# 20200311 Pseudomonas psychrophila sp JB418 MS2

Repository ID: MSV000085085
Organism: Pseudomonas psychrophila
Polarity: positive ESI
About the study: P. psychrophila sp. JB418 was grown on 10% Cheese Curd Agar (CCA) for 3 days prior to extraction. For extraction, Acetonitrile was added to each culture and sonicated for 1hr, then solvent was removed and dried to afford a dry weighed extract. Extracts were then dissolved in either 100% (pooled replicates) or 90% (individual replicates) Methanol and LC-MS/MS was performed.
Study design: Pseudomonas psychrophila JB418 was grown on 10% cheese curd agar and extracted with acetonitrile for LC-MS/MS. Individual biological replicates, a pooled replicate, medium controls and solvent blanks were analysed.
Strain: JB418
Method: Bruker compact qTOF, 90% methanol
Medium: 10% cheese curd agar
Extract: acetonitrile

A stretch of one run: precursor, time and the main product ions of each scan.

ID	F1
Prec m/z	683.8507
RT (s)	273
m/e, Intensity
155.0824, 260
169.1320, 999
171.0937, 129
197.1273, 209
199.1063, 270
215.1353, 251
217.1351, 371
219.1517, 755
220.1559, 152
245.1290, 305
247.1437, 950
248.1452, 256
254.9014, 128
310.2318, 137
318.1828, 285
319.1799, 149
338.1369, 352
385.2153, 136
409.2115, 432
437.2038, 430
437.2621, 239
470.7960, 128
525.2652, 419
525.7667, 167
526.2593, 215
550.2798, 224
560.7764, 276
561.3045, 220

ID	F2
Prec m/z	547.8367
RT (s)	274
m/e, Intensity
155.0849, 106
157.1094, 79
169.1347, 232
172.1150, 98
183.1499, 184
197.1267, 164
201.1156, 76
211.1440, 76
217.1257, 114
231.1694, 511
290.8051, 83
327.6872, 132
327.7249, 95
362.2143, 109
376.2158, 999
376.7194, 460
376.7605, 172
377.2195, 155
380.2498, 80
412.3158, 109
418.7620, 77
418.8124, 146
432.7592, 356
433.2753, 187
441.3284, 83
461.7607, 99
464.4837, 83
489.2991, 123

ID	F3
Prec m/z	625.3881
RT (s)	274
m/e, Intensity
148.1142, 118
155.1222, 197
158.9749, 125
175.1203, 147
183.1139, 112
188.0873, 116
191.1127, 174
201.1283, 488
201.1536, 179
202.1257, 152
211.1176, 162
213.1667, 135
228.1362, 139
244.0947, 123
245.1386, 150
271.1800, 318
316.1154, 120
363.0915, 125
411.1596, 174
428.6595, 114
452.1282, 129
477.3311, 120
512.3351, 440
513.3286, 210
513.3602, 149
525.9249, 123
581.8358, 123
625.3931, 999

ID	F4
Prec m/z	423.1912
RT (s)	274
m/e, Intensity
165.0412, 169
167.1401, 175
185.1675, 999
197.0149, 175
199.0274, 320
210.0248, 177
213.0683, 172
213.0869, 175
217.1395, 177
230.1131, 669
235.1428, 236
239.1426, 212
249.0452, 250
257.1227, 210
269.0293, 234
269.0649, 212
271.0780, 242
272.0562, 252
289.0569, 282
296.0707, 204
316.1376, 172
318.1289, 395
360.1762, 191
399.6687, 513
400.1589, 325
400.1871, 201
401.1734, 212
408.1875, 177

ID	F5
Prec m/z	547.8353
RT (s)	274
m/e, Intensity
167.0876, 103
169.1362, 215
181.0784, 84
192.1318, 122
197.1277, 91
214.1402, 106
217.1511, 91
231.1728, 206
239.1567, 85
242.1173, 105
256.1792, 99
324.2271, 84
327.6889, 195
328.1859, 124
362.2135, 125
376.2160, 999
376.7144, 373
409.2044, 174
418.8030, 145
419.2563, 100
419.7587, 105
432.7579, 269
432.8116, 121
433.2481, 320
434.2524, 101
440.2218, 99
465.1429, 86
498.5789, 85

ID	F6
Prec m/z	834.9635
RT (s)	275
m/e, Intensity
155.0804, 252
157.1118, 204
167.1177, 206
169.1340, 674
181.0957, 349
191.1125, 226
192.1048, 165
197.1266, 283
197.1473, 176
202.0945, 222
213.1602, 331
217.1375, 217
226.1581, 250
229.1594, 999
233.1705, 189
244.1248, 178
249.1581, 215
258.1089, 288
264.2044, 171
275.0981, 217
292.1200, 288
421.1740, 479
422.1891, 228
473.2666, 294
474.2809, 244
624.8623, 485
625.8690, 173
833.4536, 195

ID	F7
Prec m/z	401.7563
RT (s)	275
m/e, Intensity
160.0410, 103
178.1403, 180
183.1519, 255
211.1417, 159
223.1517, 301
223.1759, 246
229.1535, 293
251.1531, 999
252.1509, 169
252.1792, 83
253.1561, 72
269.1069, 74
279.3484, 72
297.8204, 87
316.8208, 110
317.1540, 103
319.2132, 90
320.2657, 75
324.2224, 112
364.2417, 199
365.2480, 83
369.1624, 180
369.6670, 102
376.2012, 109
379.6715, 76
381.1679, 116
383.1545, 223
383.6516, 142

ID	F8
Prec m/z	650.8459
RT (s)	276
m/e, Intensity
148.0863, 140
155.0777, 185
155.0979, 213
173.1305, 482
183.1574, 134
201.1251, 377
212.9985, 140
230.1143, 999
231.1270, 166
255.1774, 168
300.1873, 292
300.2133, 162
314.9422, 124
315.1720, 122
337.2208, 350
338.2259, 115
365.2310, 141
367.6606, 117
399.1974, 177
399.2173, 196
433.1767, 136
462.2784, 132
481.2890, 124
499.2766, 138
505.2623, 136
515.3137, 124
560.2584, 117
582.4044, 145

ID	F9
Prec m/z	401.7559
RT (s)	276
m/e, Intensity
166.0638, 110
167.0815, 44
178.1358, 88
183.1571, 236
211.1430, 205
212.1427, 74
217.1462, 96
223.1586, 288
224.1711, 48
229.1529, 213
234.1347, 69
245.1865, 69
246.1962, 41
251.1512, 999
252.1577, 176
261.1363, 52
280.1554, 44
308.1986, 141
324.2282, 106
331.1711, 44
348.2099, 113
364.2440, 140
365.2469, 68
369.6586, 56
376.2021, 75
376.2613, 43
383.1717, 47
393.2879, 57

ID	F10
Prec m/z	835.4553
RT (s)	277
m/e, Intensity
147.0459, 159
155.0820, 328
169.1356, 408
181.0984, 484
182.1231, 161
197.1279, 402
202.0919, 217
212.1496, 161
217.1400, 203
226.1508, 155
229.1541, 999
230.1152, 165
258.0762, 249
273.1578, 187
292.1244, 619
310.2397, 157
326.0984, 163
391.2169, 161
404.1501, 247
421.1741, 676
447.7129, 203
473.2663, 171
624.8878, 169
625.3844, 440
730.3797, 205
833.4495, 338
833.5115, 233
835.4664, 380

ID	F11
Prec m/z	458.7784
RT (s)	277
m/e, Intensity
146.0671, 118
151.0388, 105
190.1393, 96
200.1387, 133
229.1566, 999
230.1556, 214
249.1649, 111
251.1502, 105
252.0095, 102
270.9703, 118
273.1028, 94
274.2016, 109
276.0610, 100
291.0695, 98
305.8716, 98
325.8956, 105
329.0299, 94
347.1845, 185
347.7492, 111
348.3809, 96
364.2661, 93
365.2017, 396
366.2112, 196
373.1472, 91
396.1644, 100
401.6979, 96
416.1646, 104
457.2257, 122

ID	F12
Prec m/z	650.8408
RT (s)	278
m/e, Intensity
155.0809, 185
156.0940, 41
167.0778, 48
173.1293, 213
174.1301, 97
183.1566, 87
201.1217, 228
207.1192, 50
213.0819, 123
214.0960, 48
217.1392, 58
230.1149, 999
231.1213, 137
245.1270, 55
261.1271, 38
300.1895, 266
301.1980, 39
337.2273, 62
338.2231, 36
365.2125, 170
366.2250, 38
431.2244, 42
463.2469, 36
497.6593, 36
498.2755, 36
594.3267, 112
596.3560, 35
609.3254, 64
